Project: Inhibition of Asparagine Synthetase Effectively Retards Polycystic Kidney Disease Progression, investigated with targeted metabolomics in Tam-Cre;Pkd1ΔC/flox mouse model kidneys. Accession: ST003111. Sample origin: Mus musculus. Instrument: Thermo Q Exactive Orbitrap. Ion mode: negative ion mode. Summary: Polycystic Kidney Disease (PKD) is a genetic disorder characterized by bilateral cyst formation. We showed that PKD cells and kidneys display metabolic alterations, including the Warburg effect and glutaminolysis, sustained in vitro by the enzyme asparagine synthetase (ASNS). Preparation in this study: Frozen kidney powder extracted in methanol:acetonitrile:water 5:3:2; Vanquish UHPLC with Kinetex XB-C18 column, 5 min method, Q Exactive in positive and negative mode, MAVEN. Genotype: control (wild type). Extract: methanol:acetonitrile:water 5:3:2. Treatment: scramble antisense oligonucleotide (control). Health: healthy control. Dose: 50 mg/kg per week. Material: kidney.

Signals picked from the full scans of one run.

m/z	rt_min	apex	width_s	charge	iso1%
554.346	2.08	3.9e7	2	1	29
540.331	2.08	1.5e7	2	1	27
366.221	2.08	8.4e5	3	-	-
612.261	2.09	7.6e5	3	1	28
223.028	2.09	2.5e6	1	1	4
239.060	2.10	8.3e6	1	1	5
445.187	2.10	2.1e6	1	1	27
240.059	2.10	1.3e6	1	-	-
431.171	2.10	8.7e5	2	1	24
358.242	2.10	1.4e6	1	1	18
193.123	2.10	9.4e5	1	1	12
582.378	2.11	7.7e6	4	-	-
465.304	2.11	8.0e6	1	1	31
191.108	2.11	1.1e6	2	1	15
568.362	2.12	3.2e6	4	1	30
145.963	2.12	2.4e6	3	-	-
583.381	2.12	2.4e6	4	-	-
239.129	2.13	1.1e6	1	1	16
384.258	2.13	9.8e5	2	1	27
243.197	2.13	8.9e5	2	1	15
445.200	2.15	7.6e5	1	1	24
776.499	2.15	2.2e6	1	1	46
352.206	2.15	1.5e6	5	-	-
473.218	2.16	1.2e6	1	1	27
840.576	2.16	1.2e6	17	1	48
157.123	2.16	1.9e7	1	1	10
145.963	2.16	2.5e6	3	-	-
463.328	2.16	1.2e6	1	1	28
487.419	2.17	3.1e6	2	1	30
211.134	2.17	1.6e6	1	1	12
815.487	2.17	1.2e6	1	1	55
255.197	2.17	1.2e6	1	1	22
566.346	2.17	8.3e5	4	1	32
865.502	2.18	1.2e7	1	1	55
580.362	2.18	2.1e6	4	1	32
277.181	2.18	1.8e6	1	1	17
235.134	2.19	1.6e6	1	1	17
778.514	2.19	9.7e5	1	1	37
841.503	2.19	3.7e6	1	1	53
791.487	2.19	9.0e5	2	1	48
